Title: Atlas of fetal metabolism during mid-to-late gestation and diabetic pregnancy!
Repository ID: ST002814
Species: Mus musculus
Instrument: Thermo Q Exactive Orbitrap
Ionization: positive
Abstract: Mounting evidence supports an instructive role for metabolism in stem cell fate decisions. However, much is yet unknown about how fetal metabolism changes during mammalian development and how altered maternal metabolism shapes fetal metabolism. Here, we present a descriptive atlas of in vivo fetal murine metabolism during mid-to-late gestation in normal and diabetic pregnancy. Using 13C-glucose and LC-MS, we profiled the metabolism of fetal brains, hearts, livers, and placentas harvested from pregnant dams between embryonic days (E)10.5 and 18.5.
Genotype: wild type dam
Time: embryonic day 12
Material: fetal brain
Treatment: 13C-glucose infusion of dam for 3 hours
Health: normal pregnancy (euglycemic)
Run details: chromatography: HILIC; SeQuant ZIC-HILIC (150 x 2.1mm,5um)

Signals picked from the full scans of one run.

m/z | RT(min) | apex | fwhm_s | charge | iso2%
189.0860 | 6.88 | 3.6e4 | 19 | - | -
120.0460 | 6.88 | 3.4e4 | 16 | - | -
233.1119 | 6.88 | 3.3e4 | 19 | - | -
346.1047 | 6.88 | 2.4e4 | 16 | - | -
373.2059 | 6.88 | 2.2e4 | 16 | - | -
401.2121 | 6.94 | 7.6e4 | 19 | - | -
360.1477 | 6.94 | 7.0e4 | 13 | - | -
273.0165 | 6.94 | 6.5e4 | 19 | - | -
332.0889 | 6.94 | 5.3e4 | 13 | - | -
173.0913 | 6.94 | 2.3e4 | 29 | - | -
495.1066 | 6.99 | 1.9e5 | 13 | - | -
773.0725 | 6.99 | 1.8e5 | 9 | - | -
174.0865 | 6.99 | 1.4e5 | 19 | - | -
398.0309 | 6.99 | 1.4e5 | 22 | - | -
523.0454 | 6.99 | 1.3e5 | 13 | - | -
219.1328 | 6.99 | 9.7e4 | 16 | - | -
223.0800 | 6.99 | 7.0e4 | 19 | - | -
309.1273 | 6.99 | 6.9e4 | 19 | - | -
383.0843 | 6.99 | 6.7e4 | 19 | - | -
247.0746 | 6.99 | 3.6e4 | 9 | - | -
280.0903 | 7.04 | 1.7e5 | 25 | - | -
343.1514 | 7.04 | 1.5e5 | 22 | - | -
247.1387 | 7.04 | 1.4e5 | 19 | - | -
751.0905 | 7.04 | 1.0e5 | 12 | - | -
283.1083 | 7.09 | 2.3e5 | 18 | - | -
258.1309 | 7.09 | 2.3e5 | 18 | - | -
258.0519 | 7.09 | 1.8e5 | 19 | - | -
258.1700 | 7.09 | 1.5e5 | 12 | - | -
257.9996 | 7.09 | 1.4e5 | 27 | - | -
125.9841 | 7.09 | 1.4e5 | 13 | - | -
258.4395 | 7.09 | 1.3e5 | 22 | - | -
98.9832 | 7.09 | 1.2e5 | 12 | - | -
876.1039 | 7.09 | 1.2e5 | 15 | - | -
469.1950 | 7.09 | 1.1e5 | 16 | - | -
643.1025 | 7.09 | 9.0e4 | 12 | - | -
144.9814 | 7.09 | 7.9e4 | 16 | - | -
104.1069 | 7.15 | 2.3e5 | 18 | - | -
127.0184 | 7.15 | 1.7e5 | 18 | - | -
261.6034 | 7.15 | 1.5e5 | 12 | - | -
257.7769 | 7.15 | 1.4e5 | 16 | - | -
257.0783 | 7.15 | 1.0e5 | 18 | - | -
71.0726 | 7.15 | 8.7e4 | 12 | - | -
110.0069 | 7.15 | 8.0e4 | 18 | - | -
126.0126 | 7.19 | 2.3e5 | 15 | - | -
468.1065 | 7.19 | 1.9e5 | 15 | - | -
72.0554 | 7.19 | 1.8e5 | 9 | - | -
126.0596 | 7.19 | 1.6e5 | 25 | - | -
715.1230 | 7.19 | 1.5e5 | 18 | - | -
126.0324 | 7.19 | 1.5e5 | 12 | - | -
126.0409 | 7.19 | 1.5e5 | 12 | - | -
90.0456 | 7.19 | 1.4e5 | 18 | - | -
515.2096 | 7.19 | 1.3e5 | 12 | - | -
508.1363 | 7.19 | 1.2e5 | 12 | - | -
251.0812 | 7.19 | 4.8e4 | 15 | - | -
126.0307 | 7.24 | 1.1e5 | 15 | - | -
520.0835 | 7.24 | 1.1e5 | 15 | - | -
272.0894 | 7.24 | 8.3e4 | 21 | - | -
91.0520 | 7.24 | 6.9e4 | 24 | - | -
126.0579 | 7.24 | 6.4e4 | 15 | - | -
106.0860 | 7.24 | 4.8e4 | 52 | - | -
258.0589 | 7.29 | 1.3e5 | 21 | - | -
90.0646 | 7.29 | 1.2e5 | 21 | - | -
87.0786 | 7.35 | 2.3e5 | 24 | - | -
325.1521 | 7.35 | 1.1e5 | 12 | - | -
90.0461 | 7.35 | 1.0e5 | 24 | - | -
249.1542 | 7.35 | 9.8e4 | 21 | - | -
914.1396 | 7.35 | 8.7e4 | 12 | - | -
158.1531 | 7.35 | 8.0e4 | 39 | - | -
278.1442 | 7.40 | 2.0e5 | 18 | - | -
485.0678 | 7.40 | 1.5e5 | 18 | - | -
73.7897 | 7.40 | 1.2e5 | 15 | - | -
264.1416 | 7.40 | 9.0e4 | 12 | - | -
360.0542 | 7.40 | 7.3e4 | 12 | - | -
789.1260 | 7.45 | 2.2e5 | 21 | - | -
147.0278 | 7.45 | 1.3e5 | 21 | - | -
668.1250 | 7.45 | 1.3e5 | 18 | - | -
522.1173 | 7.45 | 1.2e5 | 18 | - | -
669.1283 | 7.45 | 1.1e5 | 21 | - | -
405.2069 | 7.45 | 1.0e5 | 21 | - | -
610.0821 | 7.45 | 8.3e4 | 18 | - | -
123.0550 | 7.50 | 2.0e5 | 27 | - | -
101.0709 | 7.50 | 1.8e5 | 27 | - | -
92.0165 | 7.50 | 1.0e5 | 21 | - | -
334.0646 | 7.50 | 8.9e4 | 21 | - | -
189.1222 | 7.50 | 8.8e4 | 12 | - | -
171.0756 | 7.50 | 8.1e4 | 21 | - | -
132.0329 | 7.55 | 2.0e5 | 34 | - | -
169.0573 | 7.55 | 1.8e5 | 15 | - | -
147.0876 | 7.55 | 1.3e5 | 12 | - | -
321.1133 | 7.55 | 7.3e4 | 15 | - | -
87.0554 | 7.55 | 6.4e4 | 21 | - | -
155.0418 | 7.60 | 1.2e5 | 12 | - | -
219.0963 | 7.60 | 1.1e5 | 15 | - | -
519.1752 | 7.60 | 8.4e4 | 15 | - | -
157.0730 | 7.60 | 7.6e4 | 15 | - | -
173.0910 | 7.60 | 7.4e4 | 12 | - | -
146.1645 | 7.60 | 5.7e4 | 42 | - | -
112.0866 | 7.60 | 4.6e4 | 21 | - | -
273.0733 | 7.65 | 7.8e4 | 18 | - | -
359.1460 | 7.70 | 1.4e5 | 36 | - | -
